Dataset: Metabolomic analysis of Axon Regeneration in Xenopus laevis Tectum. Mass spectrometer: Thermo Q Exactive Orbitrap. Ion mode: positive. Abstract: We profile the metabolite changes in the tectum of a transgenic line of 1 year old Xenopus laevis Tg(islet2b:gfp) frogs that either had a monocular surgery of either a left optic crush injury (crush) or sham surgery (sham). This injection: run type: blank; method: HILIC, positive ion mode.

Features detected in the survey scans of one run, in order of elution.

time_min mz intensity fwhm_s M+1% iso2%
4.20 83.0682 1.2e5 8 - -
4.20 128.1067 5.9e4 100 - -
4.20 142.1335 5.9e4 28 - -
4.20 223.1910 5.2e4 25 - -
4.22 114.0912 1.2e5 96 - -
4.22 120.0806 6.7e4 53 - -
4.22 115.0501 5.6e4 83 - -
4.24 206.1016 1.9e5 38 - -
4.24 67.0296 1.5e5 100 - -
4.24 74.0605 1.4e5 74 - -
4.24 158.0806 5.8e4 33 - -
4.24 214.9823 5.0e4 30 - -
4.24 286.0635 4.6e4 26 - -
4.24 291.3196 4.6e4 9 - -
4.24 162.1119 4.3e4 59 - -
4.26 160.0963 2.2e5 33 - -
4.26 165.0504 2.0e5 17 - -
4.26 212.9852 1.1e5 24 - -
4.26 86.0239 9.6e4 86 - -
4.26 211.1389 8.0e4 14 - -
4.26 74.1138 5.3e4 35 - -
4.26 180.1012 5.1e4 67 - -
4.26 117.1021 4.2e4 109 - -
4.27 225.0712 1.8e5 24 - -
4.27 206.0768 8.5e4 14 - -
4.27 146.0807 8.2e4 20 - -
4.27 184.0449 5.1e4 19 - -
4.27 146.1534 4.6e4 18 - -
4.29 84.0578 4.8e5 9 - -
4.29 181.0278 4.2e5 28 - -
4.29 101.0710 2.9e5 94 - -
4.29 279.0639 8.0e4 24 - -
4.29 283.3222 7.0e4 14 - -
4.29 242.0520 6.8e4 26 - -
4.29 137.1069 5.4e4 28 - -
4.31 178.1068 2.7e5 24 - -
4.31 200.0223 2.1e5 26 - -
4.31 89.0793 1.7e5 34 - -
4.31 176.0912 1.4e5 27 - -
4.33 326.0731 6.9e4 24 - -
